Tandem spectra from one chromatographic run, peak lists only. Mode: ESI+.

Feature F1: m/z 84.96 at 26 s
{"Mz": [84.9603, 85.0290, 85.0654], "intensity": [100, 15, 12]}

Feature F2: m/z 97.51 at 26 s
{"Mz": [86.0040, 86.0074, 76.9983, 95.0089, 90.9482, 79.9494, 79.0548, 88.9530, 89.9486], "intensity": [100, 60, 42, 29, 21, 15, 9, 4, 4]}

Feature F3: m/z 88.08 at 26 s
{"Mz": [86.0034, 88.0763, 76.9986, 79.0183], "intensity": [100, 67, 48, 4]}

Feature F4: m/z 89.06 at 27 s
{"Mz": [87.0046, 77.9994, 86.0037], "intensity": [100, 21, 3]}

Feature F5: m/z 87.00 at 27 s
{"Mz": [77.9994, 85.0077], "intensity": [100, 60]}

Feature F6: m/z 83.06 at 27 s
{"Mz": [83.0608, 80.0349, 81.0337], "intensity": [100, 57, 16]}

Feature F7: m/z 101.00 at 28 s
{"Mz": [83.0497, 89.0023, 101.0038, 98.0077, 82.0115, 82.9424, 83.0862], "intensity": [100, 23, 22, 4, 4, 4, 3]}

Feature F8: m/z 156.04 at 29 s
{"Mz": [156.0420, 132.9784, 130.9820, 130.0630, 118.9631, 116.9664, 114.9680, 131.9820, 110.0714, 112.0524], "intensity": [100, 95, 14, 7, 7, 3, 3, 2, 2, 2]}

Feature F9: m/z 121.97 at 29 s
{"Mz": [116.9664, 80.9456, 98.9559], "intensity": [100, 74, 20]}

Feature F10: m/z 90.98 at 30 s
{"Mz": [88.0048, 79.0185, 89.0023, 88.0237, 76.9959, 75.9361], "intensity": [100, 80, 51, 23, 16, 8]}

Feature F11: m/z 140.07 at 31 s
{"Mz": [140.0682, 111.9687, 116.9727, 115.9701, 88.9528, 129.9788, 98.8980, 129.9868, 79.9494, 114.0891, 95.9738, 80.9456, 98.9760, 96.0787], "intensity": [100, 45, 14, 7, 6, 5, 5, 3, 3, 3, 2, 2, 1, 1]}

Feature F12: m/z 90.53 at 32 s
{"Mz": [88.0048, 79.0185, 88.0235, 87.0044, 84.9461, 76.9958], "intensity": [100, 74, 27, 4, 3, 2]}

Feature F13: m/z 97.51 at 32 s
{"Mz": [86.0039, 76.9988, 95.0092, 79.0222, 90.9483, 79.0182], "intensity": [100, 51, 25, 7, 3, 3]}

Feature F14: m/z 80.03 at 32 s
{"Mz": [76.9989, 77.9885], "intensity": [100, 20]}

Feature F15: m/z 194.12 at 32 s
{"Mz": [194.1176, 170.9730, 135.0440, 141.9703, 142.9781, 82.9339, 156.9574, 147.9574, 152.9622, 170.9962, 108.9612, 107.0497, 118.9544, 170.9144, 143.0023, 149.0121, 129.1068, 121.0637, 131.0016], "intensity": [100, 50, 33, 29, 11, 5, 5, 4, 3, 2, 2, 2, 2, 1, 1, 1, 1, 1, 1]}

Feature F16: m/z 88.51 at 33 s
{"Mz": [86.0040, 76.9988, 79.0218, 77.9887], "intensity": [100, 45, 9, 3]}

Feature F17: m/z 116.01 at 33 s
{"Mz": [86.0041, 93.0371, 75.0268, 76.9989, 107.0005, 92.9484, 95.0093, 88.0764, 98.0688, 97.9954], "intensity": [100, 73, 71, 50, 35, 28, 13, 8, 7, 5]}

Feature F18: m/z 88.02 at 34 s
{"Mz": [86.0039, 76.9989, 79.0218, 88.0222, 77.9886], "intensity": [100, 41, 8, 5, 4]}

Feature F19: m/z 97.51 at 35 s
{"Mz": [86.0040, 76.9988, 95.0093, 79.0222, 90.9481, 79.0183], "intensity": [100, 47, 21, 8, 4, 3]}

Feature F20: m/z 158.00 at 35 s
{"Mz": [125.0026, 106.9923, 97.0080, 79.0219, 78.9976, 80.0251, 129.9858, 158.0027, 84.9603, 102.0918, 144.0012, 111.9689], "intensity": [100, 95, 25, 9, 9, 9, 4, 4, 4, 2, 2, 2]}

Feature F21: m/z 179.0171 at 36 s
{"Mz": [101.0035, 134.9561, 150.9510, 152.9666, 168.9614, 155.9749, 90.9482, 89.9403, 79.0218], "intensity": [100, 39, 38, 10, 8, 4, 4, 4, 4]}

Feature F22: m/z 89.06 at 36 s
{"Mz": [87.0047, 77.9996, 86.0040, 76.9990, 82.0117], "intensity": [100, 22, 21, 12, 4]}

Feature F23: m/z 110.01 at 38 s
{"Mz": [105.0036, 86.9932, 100.0247, 82.0143, 110.0090], "intensity": [100, 100, 80, 41, 2]}

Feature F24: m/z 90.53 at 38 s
{"Mz": [79.0184, 88.0237, 88.0048, 88.0002, 87.0043], "intensity": [100, 42, 28, 6, 5]}

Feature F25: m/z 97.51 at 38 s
{"Mz": [86.0041, 76.9989, 95.0093, 90.9483, 79.0218], "intensity": [100, 49, 25, 8, 7]}

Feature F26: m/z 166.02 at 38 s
{"Mz": [143.0022, 128.9867, 142.9670, 114.9713, 124.9916], "intensity": [100, 28, 12, 4, 3]}

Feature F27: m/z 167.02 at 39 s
{"Mz": [144.0013, 84.9602, 129.9857, 115.9704, 143.0022, 149.0233, 128.9866, 102.9708], "intensity": [100, 28, 26, 4, 4, 3, 3, 3]}

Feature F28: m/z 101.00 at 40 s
{"Mz": [83.0496, 101.0036, 82.0117, 89.0025, 87.0020, 94.8805, 95.0088, 81.8995], "intensity": [100, 26, 26, 5, 5, 4, 4, 4]}

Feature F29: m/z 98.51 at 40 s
{"Mz": [87.0046, 86.0041, 77.9995, 81.0704, 90.9481, 76.9989, 96.0102, 95.0092, 79.0549], "intensity": [100, 26, 25, 15, 12, 9, 7, 5, 4]}

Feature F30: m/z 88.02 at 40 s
{"Mz": [86.0040, 76.9988, 88.0222, 77.9886, 79.0218], "intensity": [100, 51, 8, 5, 3]}

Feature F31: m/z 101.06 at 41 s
{"Mz": [83.0497, 101.0604, 82.0117, 89.0026, 98.0078], "intensity": [100, 39, 34, 5, 4]}

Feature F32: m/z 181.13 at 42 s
{"Mz": [158.0168, 111.9687, 84.9603, 129.9864, 156.0013, 157.9807, 115.9701, 139.9632, 102.9994, 101.0036, 144.0019, 79.9493, 88.9530, 162.9724, 122.9415, 157.0184, 139.9820], "intensity": [100, 30, 21, 19, 13, 13, 10, 9, 5, 4, 4, 3, 3, 3, 3, 3, 2]}

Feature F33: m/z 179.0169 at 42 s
{"Mz": [101.0035, 150.9510, 134.9562, 155.9750, 152.9669, 168.9616, 79.0218, 90.9480, 89.9405, 137.9648, 98.9850, 114.9492, 133.0651], "intensity": [100, 53, 48, 20, 13, 5, 4, 3, 3, 3, 3, 3, 2]}

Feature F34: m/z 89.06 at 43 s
{"Mz": [87.0046, 77.9994, 86.0038, 76.9988], "intensity": [100, 25, 4, 2]}

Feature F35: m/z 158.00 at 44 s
{"Mz": [125.0027, 106.9923, 97.0080, 78.9977, 102.0917, 158.0027], "intensity": [100, 81, 25, 12, 5, 5]}

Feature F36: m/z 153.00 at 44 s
{"Mz": [129.9858, 153.0016, 82.9338, 115.9703, 130.0168, 141.9704, 128.9866, 147.9568, 83.0498, 114.9708, 121.0286, 118.9545, 135.1169, 97.0652, 107.0859, 109.1014, 93.0704, 111.0444, 142.9784, 95.0499, 119.9622], "intensity": [100, 14, 13, 12, 9, 8, 7, 7, 7, 6, 6, 5, 4, 4, 4, 4, 4, 3, 3, 3, 2]}

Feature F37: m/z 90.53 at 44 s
{"Mz": [79.0185, 88.0048, 88.0237, 87.0048, 81.9952], "intensity": [100, 59, 35, 3, 3]}

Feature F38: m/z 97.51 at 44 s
{"Mz": [86.0034, 95.0090, 76.9984, 90.9484, 79.0550, 79.0219, 86.0262, 77.9884, 79.9633], "intensity": [100, 38, 33, 17, 16, 6, 4, 4, 3]}

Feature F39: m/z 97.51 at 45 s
{"Mz": [86.0042, 76.9983, 95.0093, 90.9482, 79.0548, 77.0026, 79.9495, 79.0219, 95.0316, 83.0266, 78.0008], "intensity": [100, 39, 28, 18, 8, 7, 6, 5, 5, 5, 4]}

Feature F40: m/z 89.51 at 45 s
{"Mz": [87.0046, 77.9994], "intensity": [100, 23]}

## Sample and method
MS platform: Q Exactive
Dose: 100 pM
Material: mixture of 137 standard compounds
Method: Q Exactive
Run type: standard
Study: 137 Standarts QE No Background
Repository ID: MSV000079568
